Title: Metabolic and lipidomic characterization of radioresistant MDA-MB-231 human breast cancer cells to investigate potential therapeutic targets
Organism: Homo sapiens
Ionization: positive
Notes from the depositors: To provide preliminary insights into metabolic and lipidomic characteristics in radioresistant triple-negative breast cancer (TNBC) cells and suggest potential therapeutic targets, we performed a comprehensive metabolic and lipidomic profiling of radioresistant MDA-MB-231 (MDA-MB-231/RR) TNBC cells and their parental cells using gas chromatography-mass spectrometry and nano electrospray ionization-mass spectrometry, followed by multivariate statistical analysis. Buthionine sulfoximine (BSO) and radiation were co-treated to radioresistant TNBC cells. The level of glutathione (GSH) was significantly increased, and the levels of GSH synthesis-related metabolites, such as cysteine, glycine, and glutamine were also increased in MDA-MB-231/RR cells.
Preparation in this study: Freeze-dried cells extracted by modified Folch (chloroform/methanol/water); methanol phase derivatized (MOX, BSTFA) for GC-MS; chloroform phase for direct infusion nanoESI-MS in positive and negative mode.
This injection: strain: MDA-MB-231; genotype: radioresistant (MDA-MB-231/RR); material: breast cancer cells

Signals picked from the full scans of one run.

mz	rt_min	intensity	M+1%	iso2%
579.0	0.75	3.9e4	-	-
762.4	0.75	3.5e4	-	-
816.4	0.75	3.3e4	-	-
811.5	0.75	2.7e4	-	-
775.3	0.75	2.6e4	-	-
817.7	0.75	2.5e4	-	-
640.9	0.75	2.4e4	56	-
676.6	0.75	2.0e4	-	-
704.2	0.75	2.8e4	-	-
614.8	0.75	2.3e4	-	-
677.2	0.75	2.0e4	-	-
579.6	0.76	2.9e4	-	-
799.6	0.76	2.7e4	-	-
1035.7	0.76	2.2e4	-	-
807.4	0.76	2.1e4	-	-
1032.1	0.76	2.0e4	-	-
1033.8	0.76	2.4e4	-	-
670.9	0.76	2.4e4	-	-
1168.6	0.76	2.2e4	-	-
1037.5	0.76	2.1e4	-	-
784.0	0.76	2.1e4	-	-
1059.6	0.76	2.0e4	-	-
564.2	0.76	3.2e4	-	-
820.7	0.76	2.8e4	-	-
809.5	0.76	2.7e4	-	-
1044.3	0.76	2.5e4	-	-
985.1	0.76	3.3e4	78	-
821.0	0.76	3.1e4	-	-
532.3	0.76	3.1e4	-	-
1168.3	0.76	2.5e4	-	-
627.6	0.76	2.2e4	-	-
616.3	0.76	2.0e4	-	-
797.6	0.76	3.0e4	-	-
622.7	0.76	2.3e4	-	-
688.1	0.76	2.1e4	67	-
1040.2	0.76	1.9e4	-	-
895.5	0.77	4.1e4	-	-
814.6	0.77	3.0e4	-	-
775.7	0.77	2.7e4	-	-
808.1	0.77	2.5e4	-	-
796.9	0.77	2.2e4	-	-
748.3	0.77	2.2e4	-	-
830.8	0.77	2.2e4	-	-
504.5	0.77	2.1e4	-	-
985.4	0.77	3.5e4	74	-
809.8	0.77	2.3e4	-	-
766.3	0.77	2.1e4	-	-
895.1	0.77	3.0e4	-	-
584.4	0.77	2.4e4	-	-
822.4	0.77	2.3e4	-	-
836.1	0.77	2.0e4	-	-
842.3	0.77	3.2e4	-	-
730.3	0.77	2.8e4	-	-
795.8	0.77	2.4e4	-	-
687.2	0.78	2.4e4	-	-
824.2	0.78	2.1e4	-	-
586.5	0.78	2.4e4	-	-
791.3	0.78	2.2e4	-	-
744.4	0.78	2.2e4	72	-
592.2	0.78	2.2e4	-	-
580.4	0.78	2.1e4	-	-
612.5	0.78	2.1e4	-	-
1038.8	0.78	2.0e4	-	-
776.0	0.78	2.5e4	-	-
1008.0	0.78	2.2e4	-	-
1040.5	0.78	2.0e4	-	-
607.6	0.78	2.8e4	-	-
624.8	0.78	2.7e4	-	-
766.5	0.78	2.2e4	-	-
627.7	0.78	2.2e4	-	-
794.7	0.78	2.1e4	-	-
480.6	0.78	2.0e4	-	-
785.5	0.78	4.0e4	-	-
624.5	0.78	2.4e4	-	-
792.4	0.78	2.3e4	-	-
747.7	0.78	2.2e4	-	-
774.8	0.79	3.7e4	-	-
985.6	0.79	3.6e4	-	-
718.5	0.79	3.0e4	-	-
806.3	0.79	2.6e4	-	-
706.5	0.79	2.5e4	-	-
1039.1	0.79	2.5e4	-	-
744.5	0.79	2.2e4	-	-
1037.9	0.79	2.2e4	-	-
687.5	0.79	2.1e4	-	-
793.5	0.79	2.0e4	-	-
610.0	0.79	3.5e4	-	-
593.2	0.79	3.3e4	-	-
563.6	0.79	3.1e4	-	-
626.9	0.79	2.8e4	-	-
832.9	0.79	2.7e4	-	-
598.0	0.79	2.2e4	-	-
522.5	0.79	1.9e4	-	-
747.0	0.79	1.9e4	-	-
734.4	0.79	3.8e4	-	-
562.9	0.79	3.5e4	-	-
586.1	0.79	3.1e4	-	-
795.9	0.79	2.9e4	-	-
768.3	0.79	2.8e4	-	-
595.9	0.79	2.3e4	-	-
